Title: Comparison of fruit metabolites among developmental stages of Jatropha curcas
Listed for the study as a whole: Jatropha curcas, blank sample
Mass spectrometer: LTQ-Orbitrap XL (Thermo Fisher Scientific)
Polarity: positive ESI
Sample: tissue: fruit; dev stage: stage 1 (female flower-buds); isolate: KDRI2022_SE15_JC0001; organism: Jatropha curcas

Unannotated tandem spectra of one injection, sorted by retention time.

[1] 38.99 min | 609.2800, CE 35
195.0712 19 / 365.3433 12 / 366.2881 11 / 369.3536 11 / 397.2452 66 / 398.2835 100 / 437.1740 12 / 448.2520 80 / 449.2197 95 / 578.2609 32

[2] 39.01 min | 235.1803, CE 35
86.0480 100 / 87.0999 6 / 166.0456 3

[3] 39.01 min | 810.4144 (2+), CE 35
679.7929 27 / 680.5439 28 / 722.7592 15 / 736.5806 100 / 737.5183 22 / 787.8011 9 / 788.4154 9 / 801.8906 30 / 1164.4475 17 / 1165.5201 12

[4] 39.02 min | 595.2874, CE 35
243.2679 3 / 261.1512 4 / 317.3046 4 / 335.2562 100 / 559.2611 6 / 577.0464 22

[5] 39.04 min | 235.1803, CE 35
86.0161 100 / 87.0314 6 / 166.1586 4

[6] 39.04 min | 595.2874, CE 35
243.2597 3 / 261.2178 2 / 335.2634 100 / 559.0483 7 / 576.5446 6 / 577.2328 15

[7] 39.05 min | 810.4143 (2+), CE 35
666.5568 16 / 679.9398 25 / 680.5631 47 / 722.6873 13 / 736.3190 26 / 737.0331 100 / 788.2875 15 / 802.3278 60 / 1164.4872 17 / 1165.5192 22

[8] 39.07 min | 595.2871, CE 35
243.2357 3 / 261.2636 2 / 317.2648 4 / 335.2314 100 / 559.1574 7 / 576.3871 2 / 577.0667 20

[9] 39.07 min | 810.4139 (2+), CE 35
679.9273 31 / 680.5609 29 / 722.6169 14 / 736.5679 100 / 737.5082 22 / 788.0640 18 / 801.8044 14 / 1164.4910 20 / 1165.5139 13 / 1221.5488 10

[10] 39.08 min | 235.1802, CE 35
86.0826 100 / 87.0315 6 / 166.0850 5

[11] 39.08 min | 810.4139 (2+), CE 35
666.5210 15 / 680.1899 63 / 723.1090 14 / 736.7116 100 / 737.4815 28 / 788.5714 17 / 801.7798 20 / 802.4675 49 / 1164.4829 15 / 1165.5306 21

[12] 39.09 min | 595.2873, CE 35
261.2830 2 / 317.3477 4 / 335.2490 100 / 559.1699 6 / 576.4969 2 / 577.1075 17

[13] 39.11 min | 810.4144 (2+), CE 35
666.1169 11 / 680.0611 47 / 681.0560 10 / 722.6828 11 / 736.5974 100 / 737.4653 13 / 787.9813 12 / 801.7709 13 / 1164.4048 19 / 1221.5215 9

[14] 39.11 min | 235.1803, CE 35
86.0581 100 / 87.0582 7 / 166.1048 4

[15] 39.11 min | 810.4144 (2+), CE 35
666.1594 15 / 679.8415 29 / 680.5511 35 / 736.6734 100 / 737.5451 14 / 788.2275 16 / 801.8448 35 / 802.5236 23 / 1164.4905 17 / 1165.4915 14

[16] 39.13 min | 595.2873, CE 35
243.2635 3 / 261.2145 2 / 317.3324 4 / 335.2430 100 / 559.1188 7 / 576.9982 20

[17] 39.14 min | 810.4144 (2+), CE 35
666.1126 23 / 680.0424 82 / 681.0727 17 / 736.3974 100 / 737.0456 89 / 788.1275 28 / 801.9366 23 / 1065.5073 16 / 1164.4629 35 / 1165.5356 19

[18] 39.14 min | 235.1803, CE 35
86.0283 100 / 87.0950 6 / 166.0806 4

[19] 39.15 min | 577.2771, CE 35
243.2866 15 / 261.1946 14 / 299.1960 3 / 317.2294 24 / 335.2363 100 / 415.1902 14 / 423.2068 5 / 559.1251 71

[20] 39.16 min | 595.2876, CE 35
243.2432 3 / 261.2682 2 / 317.2324 4 / 335.2544 100 / 559.0765 6 / 577.0607 19

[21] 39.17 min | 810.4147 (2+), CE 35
680.0561 89 / 681.0052 22 / 723.1868 14 / 736.3682 100 / 737.1213 93 / 787.8972 18 / 802.0370 17 / 1164.4714 31 / 1165.5559 19 / 1221.5448 15

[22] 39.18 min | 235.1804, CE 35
86.0311 100 / 87.1167 6 / 166.1239 5

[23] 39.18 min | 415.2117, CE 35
119.0876 100 / 127.0541 6 / 133.1327 16 / 151.0862 4 / 247.1290 6 / 259.1602 3 / 277.0505 13 / 279.1485 6 / 295.0878 29 / 397.2662 6

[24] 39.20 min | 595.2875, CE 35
243.3090 3 / 261.1791 3 / 317.2405 4 / 335.3057 100 / 559.1309 7 / 576.4461 3 / 577.1133 18

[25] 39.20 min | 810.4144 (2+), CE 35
666.0911 22 / 680.0804 86 / 723.1202 14 / 736.4245 100 / 737.0612 91 / 788.5905 18 / 801.8112 22 / 1065.3945 14 / 1164.4879 31 / 1165.5526 17

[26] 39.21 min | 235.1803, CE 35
86.0508 100 / 87.0402 6 / 166.0479 3

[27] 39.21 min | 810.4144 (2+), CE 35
666.5956 9 / 680.1269 53 / 722.6915 14 / 736.6533 100 / 737.5001 18 / 788.5722 12 / 802.0176 57 / 1164.5010 17 / 1165.5244 15 / 1221.4803 8

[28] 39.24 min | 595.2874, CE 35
261.1382 2 / 317.2980 4 / 335.2757 100 / 559.3491 4 / 577.0578 18

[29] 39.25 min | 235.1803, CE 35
86.0356 100 / 87.0596 52 / 151.0812 5 / 166.0541 39

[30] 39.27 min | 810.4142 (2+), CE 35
666.0937 14 / 680.0510 47 / 681.0528 10 / 723.1305 9 / 736.6451 100 / 737.6176 15 / 788.0330 14 / 801.7211 11 / 1164.4840 18 / 1165.4951 11
